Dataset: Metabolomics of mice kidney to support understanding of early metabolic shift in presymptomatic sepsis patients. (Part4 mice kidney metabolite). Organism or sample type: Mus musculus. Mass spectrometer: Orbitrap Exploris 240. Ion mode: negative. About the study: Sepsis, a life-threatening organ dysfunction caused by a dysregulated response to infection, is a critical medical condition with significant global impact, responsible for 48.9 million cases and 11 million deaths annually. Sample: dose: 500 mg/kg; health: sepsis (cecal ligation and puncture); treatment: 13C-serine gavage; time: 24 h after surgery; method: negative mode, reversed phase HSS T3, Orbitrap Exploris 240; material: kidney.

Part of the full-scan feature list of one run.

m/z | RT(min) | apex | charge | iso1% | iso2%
434.226 | 6.64 | 9.1e4 | - | - | -
222.081 | 6.65 | 7.1e5 | - | - | -
357.214 | 6.65 | 3.5e5 | - | - | -
319.140 | 6.65 | 3.0e5 | - | - | -
375.131 | 6.65 | 2.8e5 | - | - | -
360.178 | 6.65 | 2.7e5 | - | - | -
474.171 | 6.65 | 2.7e5 | - | - | -
507.283 | 6.65 | 2.6e5 | 1 | 38 | -
802.432 | 6.65 | 2.3e5 | - | - | -
421.137 | 6.65 | 2.2e5 | - | - | -
148.040 | 6.65 | 2.2e5 | - | - | -
411.108 | 6.65 | 1.9e5 | - | - | -
858.384 | 6.65 | 1.8e5 | - | - | -
459.246 | 6.65 | 1.7e5 | - | - | -
344.165 | 6.65 | 1.5e5 | - | - | -
667.343 | 6.65 | 1.4e5 | - | - | -
255.089 | 6.65 | 9.5e4 | - | - | -
904.959 | 6.66 | 5.7e5 | 2 | 102 | -
406.199 | 6.66 | 5.5e5 | 1 | 41 | -
326.209 | 6.66 | 4.9e5 | - | - | -
357.178 | 6.66 | 3.9e5 | - | - | -
401.241 | 6.66 | 3.4e5 | - | - | -
283.987 | 6.66 | 3.3e5 | - | - | -
430.181 | 6.66 | 2.5e5 | - | - | -
350.185 | 6.66 | 2.3e5 | - | - | -
484.278 | 6.66 | 2.1e5 | - | - | -
509.289 | 6.66 | 1.7e5 | - | - | -
488.273 | 6.66 | 1.5e5 | - | - | -
545.276 | 6.66 | 1.1e5 | - | - | -
549.218 | 6.66 | 1.1e5 | - | - | -
477.236 | 6.66 | 9.2e4 | - | - | -
522.255 | 6.66 | 9.0e4 | - | - | -
314.209 | 6.67 | 6.4e5 | 1 | 15 | -
260.150 | 6.67 | 5.3e5 | - | - | -
360.214 | 6.67 | 5.2e5 | - | - | -
445.231 | 6.67 | 4.3e5 | 1 | 28 | -
442.217 | 6.67 | 3.9e5 | - | - | -
241.119 | 6.67 | 2.9e5 | - | - | -
560.367 | 6.67 | 2.9e5 | - | - | -
716.288 | 6.67 | 2.7e5 | 2 | 70 | -
443.252 | 6.67 | 2.6e5 | - | - | -
523.263 | 6.67 | 2.4e5 | - | - | -
321.156 | 6.67 | 2.1e5 | - | - | -
604.355 | 6.67 | 1.9e5 | - | - | -
364.201 | 6.67 | 1.8e5 | - | - | -
428.201 | 6.67 | 1.7e5 | - | - | -
360.196 | 6.67 | 1.3e5 | - | - | -
948.957 | 6.67 | 1.1e5 | - | - | -
441.176 | 6.67 | 1.0e5 | - | - | -
344.183 | 6.69 | 7.0e5 | 1 | 22 | -
617.367 | 6.69 | 5.3e5 | - | - | -
638.279 | 6.69 | 4.7e5 | 1 | 28 | -
529.299 | 6.69 | 3.9e5 | - | - | -
274.112 | 6.69 | 3.7e5 | - | - | -
883.935 | 6.69 | 2.7e5 | 2 | 80 | -
279.148 | 6.69 | 2.4e5 | - | - | -
754.374 | 6.69 | 2.3e5 | - | - | -
199.182 | 6.69 | 2.3e5 | - | - | -
571.310 | 6.69 | 2.2e5 | 1 | 53 | -
657.347 | 6.69 | 1.5e5 | - | - | -
769.890 | 6.69 | 1.2e5 | 2 | 66 | -
442.267 | 6.69 | 1.2e5 | - | - | -
333.068 | 6.69 | 9.6e4 | - | - | -
203.087 | 6.69 | 9.1e4 | - | - | -
414.261 | 6.70 | 7.1e5 | - | - | -
358.198 | 6.70 | 6.6e5 | - | - | -
172.089 | 6.70 | 6.5e5 | - | - | -
357.164 | 6.70 | 6.3e5 | - | - | -
586.268 | 6.70 | 6.1e5 | - | - | -
693.420 | 6.70 | 5.2e5 | - | - | -
709.911 | 6.70 | 5.1e5 | 2 | 73 | -
343.096 | 6.70 | 5.0e5 | - | - | -
651.372 | 6.70 | 4.9e5 | - | - | -
311.159 | 6.70 | 4.2e5 | - | - | -
485.221 | 6.70 | 3.7e5 | 1 | 18 | -
576.239 | 6.70 | 3.5e5 | - | - | -
378.065 | 6.70 | 3.4e5 | - | - | -
261.125 | 6.70 | 3.1e5 | - | - | -
348.193 | 6.70 | 2.1e5 | - | - | -
372.100 | 6.70 | 2.0e5 | - | - | -
563.234 | 6.70 | 2.0e5 | - | - | -
384.100 | 6.70 | 1.9e5 | - | - | -
521.186 | 6.70 | 1.8e5 | - | - | -
443.171 | 6.70 | 1.7e5 | - | - | -
495.246 | 6.70 | 1.6e5 | - | - | -
173.082 | 6.70 | 1.6e5 | - | - | -
380.062 | 6.70 | 1.6e5 | - | - | -
414.167 | 6.70 | 1.5e5 | - | - | -
345.097 | 6.70 | 1.5e5 | - | - | -
214.109 | 6.70 | 1.4e5 | - | - | -
293.114 | 6.70 | 1.4e5 | - | - | -
394.199 | 6.70 | 1.3e5 | - | - | -
512.233 | 6.70 | 1.1e5 | - | - | -
287.179 | 6.70 | 1.1e5 | - | - | -
470.190 | 6.70 | 1.1e5 | - | - | -
803.441 | 6.70 | 1.1e5 | - | - | -
379.146 | 6.70 | 9.4e4 | - | - | -
445.267 | 6.71 | 5.5e5 | - | - | -
633.365 | 6.71 | 4.6e5 | - | - | -
491.272 | 6.71 | 4.3e5 | - | - | -
286.177 | 6.71 | 2.9e5 | - | - | -
508.263 | 6.71 | 2.9e5 | - | - | -
483.241 | 6.71 | 2.6e5 | 1 | 18 | -
784.494 | 6.71 | 2.5e5 | - | - | -
627.327 | 6.71 | 2.4e5 | - | - | -
440.035 | 6.71 | 2.4e5 | - | - | -
409.105 | 6.71 | 2.3e5 | - | - | -
792.408 | 6.71 | 2.2e5 | 1 | 31 | -
458.262 | 6.71 | 1.9e5 | - | - | -
393.200 | 6.71 | 1.9e5 | - | - | -
730.342 | 6.71 | 1.9e5 | - | - | -
446.288 | 6.71 | 1.7e5 | - | - | -
389.186 | 6.71 | 1.7e5 | - | - | -
452.183 | 6.71 | 1.7e5 | - | - | -
358.181 | 6.71 | 1.6e5 | - | - | -
373.115 | 6.71 | 1.3e5 | - | - | -
627.295 | 6.71 | 9.8e4 | - | - | -
228.124 | 6.72 | 4.9e5 | - | - | -
499.289 | 6.72 | 4.3e5 | - | - | -
202.108 | 6.72 | 3.9e5 | - | - | -
428.252 | 6.72 | 3.6e5 | - | - | -
425.163 | 6.72 | 3.2e5 | 1 | 17 | -
503.179 | 6.72 | 3.2e5 | - | - | -
334.123 | 6.72 | 2.7e5 | - | - | -
204.115 | 6.72 | 2.1e5 | - | - | -
517.325 | 6.72 | 2.0e5 | - | - | -
608.367 | 6.72 | 1.9e5 | 1 | 36 | -
230.131 | 6.72 | 1.9e5 | - | - | -
214.100 | 6.72 | 1.8e5 | - | - | -
363.166 | 6.72 | 1.8e5 | - | - | -
530.247 | 6.72 | 1.8e5 | - | - | -
747.332 | 6.72 | 1.7e5 | - | - | -
435.192 | 6.72 | 1.7e5 | - | - | -
542.242 | 6.72 | 1.3e5 | - | - | -
548.274 | 6.72 | 1.2e5 | - | - | -
643.440 | 6.72 | 1.1e5 | - | - | -
317.124 | 6.72 | 1.0e5 | - | - | -
472.303 | 6.72 | 1.0e5 | - | - | -
448.170 | 6.72 | 8.9e4 | - | - | -
830.442 | 6.73 | 6.2e5 | 1 | 47 | -
556.244 | 6.73 | 5.2e5 | 2 | 55 | -
676.295 | 6.73 | 4.8e5 | - | - | -
521.335 | 6.73 | 4.3e5 | 1 | 31 | -
406.199 | 6.73 | 4.3e5 | - | - | -
212.093 | 6.73 | 3.6e5 | - | - | -
546.294 | 6.73 | 3.1e5 | - | - | -
392.183 | 6.73 | 3.0e5 | - | - | -
451.219 | 6.73 | 2.7e5 | - | - | -
431.194 | 6.73 | 1.9e5 | - | - | -
318.149 | 6.73 | 1.1e5 | - | - | -
169.087 | 6.73 | 1.0e5 | - | - | -
371.230 | 6.74 | 7.1e5 | 1 | 20 | -
797.416 | 6.74 | 4.3e5 | 1 | 39 | -
518.335 | 6.74 | 3.9e5 | - | - | -
225.008 | 6.74 | 3.5e5 | - | - | -
242.103 | 6.74 | 2.9e5 | - | - | -
519.244 | 6.74 | 1.5e5 | - | - | -
377.183 | 6.74 | 1.3e5 | - | - | -
244.110 | 6.74 | 1.2e5 | - | - | -
573.326 | 6.74 | 1.0e5 | - | - | -
334.177 | 6.75 | 6.5e5 | 1 | 18 | -
536.309 | 6.75 | 5.7e5 | 1 | 27 | -
553.299 | 6.75 | 5.6e5 | 1 | 28 | -
259.130 | 6.75 | 5.5e5 | - | - | -
414.180 | 6.75 | 5.1e5 | 1 | 19 | 28
803.479 | 6.75 | 5.0e5 | - | - | -
570.272 | 6.75 | 4.6e5 | - | - | -
350.172 | 6.75 | 4.4e5 | - | - | -
171.066 | 6.75 | 3.5e5 | - | - | -
486.257 | 6.75 | 3.4e5 | - | - | -
490.304 | 6.75 | 2.6e5 | - | - | -
549.287 | 6.75 | 2.3e5 | - | - | -
207.012 | 6.75 | 2.2e5 | - | - | -
401.204 | 6.75 | 2.2e5 | - | - | -
733.303 | 6.75 | 1.4e5 | - | - | -
442.267 | 6.75 | 1.2e5 | - | - | -
935.527 | 6.75 | 1.2e5 | - | - | -
414.215 | 6.75 | 9.7e4 | - | - | -
397.246 | 6.75 | 9.5e4 | - | - | -
492.197 | 6.76 | 4.1e5 | 1 | 21 | -
656.366 | 6.76 | 3.8e5 | 1 | 38 | -
598.300 | 6.76 | 3.6e5 | 1 | 40 | -
521.300 | 6.76 | 3.2e5 | - | - | -
424.209 | 6.76 | 3.1e5 | - | - | -
520.278 | 6.76 | 2.4e5 | - | - | -
403.200 | 6.76 | 2.0e5 | - | - | -
592.372 | 6.76 | 2.0e5 | - | - | -
320.162 | 6.76 | 2.0e5 | - | - | -
378.203 | 6.76 | 1.9e5 | - | - | -
768.467 | 6.76 | 1.7e5 | - | - | -
441.199 | 6.76 | 1.4e5 | - | - | -
889.896 | 6.76 | 1.3e5 | - | - | -
158.082 | 6.76 | 1.2e5 | - | - | -
517.194 | 6.76 | 9.5e4 | - | - | -
422.078 | 6.77 | 5.9e5 | 1 | 18 | -
159.066 | 6.77 | 5.5e5 | - | - | -
372.214 | 6.77 | 4.0e5 | - | - | -
369.132 | 6.77 | 3.9e5 | - | - | -
967.594 | 6.77 | 3.0e5 | 1 | 50 | -
529.212 | 6.77 | 2.2e5 | - | - | -
